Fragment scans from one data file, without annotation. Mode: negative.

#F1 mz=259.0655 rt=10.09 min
75.010 : 44
76.003 : 270
77.006 : 73
86.025 : 51
87.028 : 41
120.012 : 830
121.016 : 973
122.008 : 999
123.012 : 699
153.980 : 220
154.984 : 243
200.144 : 34
205.055 : 35
242.015 : 111

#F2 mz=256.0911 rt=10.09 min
151.113 : 191
195.103 : 999
221.082 : 18
239.093 : 257

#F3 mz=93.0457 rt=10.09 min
80.905 : 999

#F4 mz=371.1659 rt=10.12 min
185.972 : 36
187.988 : 36
214.003 : 240
231.030 : 24
237.019 : 24
239.035 : 11
243.030 : 33
255.030 : 41
257.045 : 51
259.061 : 36
267.030 : 100
269.009 : 17
271.024 : 15
283.025 : 270
284.028 : 23
285.040 : 104
301.035 : 978
302.039 : 86
311.020 : 966
312.023 : 104
329.030 : 999
330.033 : 119

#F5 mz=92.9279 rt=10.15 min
89.013 : 21
91.029 : 999

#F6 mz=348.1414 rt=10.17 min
75.009 : 14
99.009 : 30
126.905 : 134
135.030 : 544
137.024 : 12
155.046 : 177
176.986 : 197
194.996 : 39
276.877 : 162
294.888 : 224
295.013 : 999
312.947 : 11
313.023 : 135
313.065 : 13

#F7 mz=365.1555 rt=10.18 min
129.056 : 15
154.947 : 32
172.958 : 19
183.012 : 28
325.185 : 999

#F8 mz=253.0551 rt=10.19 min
130.066 : 10
174.056 : 13
190.051 : 12
216.911 : 242
234.805 : 11
234.921 : 999
235.039 : 565
235.071 : 13
235.920 : 16

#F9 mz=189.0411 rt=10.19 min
119.050 : 212
121.029 : 568
122.033 : 10
135.045 : 376
136.048 : 11
163.040 : 798
164.043 : 26
181.051 : 999
182.028 : 22
182.054 : 29

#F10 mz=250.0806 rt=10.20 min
131.083 : 19
174.089 : 15
214.914 : 208
232.925 : 999

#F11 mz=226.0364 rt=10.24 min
110.072 : 17
129.056 : 999
211.059 : 11
211.084 : 120
211.134 : 40

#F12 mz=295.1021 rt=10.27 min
139.019 : 643
271.061 : 999
